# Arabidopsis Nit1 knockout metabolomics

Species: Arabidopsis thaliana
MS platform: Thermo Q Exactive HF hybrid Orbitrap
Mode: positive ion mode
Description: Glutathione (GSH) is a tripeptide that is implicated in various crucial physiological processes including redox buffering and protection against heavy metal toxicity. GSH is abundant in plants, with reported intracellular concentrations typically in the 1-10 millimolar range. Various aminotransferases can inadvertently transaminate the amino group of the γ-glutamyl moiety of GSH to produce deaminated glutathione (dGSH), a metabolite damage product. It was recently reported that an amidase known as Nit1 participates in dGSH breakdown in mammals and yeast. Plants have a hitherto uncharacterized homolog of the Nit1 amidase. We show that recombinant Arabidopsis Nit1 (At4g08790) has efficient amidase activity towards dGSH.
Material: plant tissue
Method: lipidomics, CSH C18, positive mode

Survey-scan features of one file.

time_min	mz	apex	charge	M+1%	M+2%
0.48	447.1764	5.3e5	-	-	-
0.49	209.2014	4.2e6	-	-	-
0.49	261.2538	1.4e6	-	-	-
0.49	254.1519	1.0e6	-	-	-
0.49	238.1779	5.7e5	-	-	-
0.50	168.1021	1.3e6	-	-	-
0.50	407.2082	6.0e5	-	-	-
0.50	282.1468	3.4e6	1	12	-
0.50	163.1329	3.1e6	1	9	-
0.50	266.1728	2.1e6	-	-	-
0.50	207.1592	1.1e6	-	-	-
0.50	181.1224	8.9e5	1	7	-
0.50	309.2273	5.7e5	-	-	-
0.50	208.0628	5.5e5	-	-	-
0.50	180.1749	5.4e5	-	-	-
0.51	227.1278	1.1e6	-	-	-
0.51	214.1798	1.0e6	1	15	-
0.52	230.2116	4.1e6	1	12	-
0.52	171.1493	3.3e6	1	9	-
0.52	215.1389	7.0e5	-	-	-
0.52	243.2069	6.4e5	-	-	-
0.53	257.1287	5.6e5	-	-	-
0.53	275.2695	5.3e5	-	-	-
0.53	225.1963	3.3e6	1	14	-
0.53	158.0965	1.8e6	-	-	-
0.53	265.1404	1.6e6	-	-	-
0.55	665.4056	1.5e6	1	42	12
0.55	256.1699	8.9e5	1	25	-
0.56	273.2538	5.3e6	1	16	-
0.56	250.1779	3.1e6	1	13	-
0.56	266.1519	2.7e6	1	14	9
0.56	211.1696	9.8e5	1	12	-
0.56	193.1589	8.8e5	1	14	-
0.56	173.1650	2.4e6	-	-	-
0.56	175.1483	5.5e5	1	19	-
0.57	244.2274	5.4e5	-	-	-
0.58	321.2031	2.0e6	-	-	-
0.58	256.0801	1.3e6	-	-	-
0.58	272.0542	1.1e6	-	-	-
0.58	170.0999	8.1e5	-	-	-
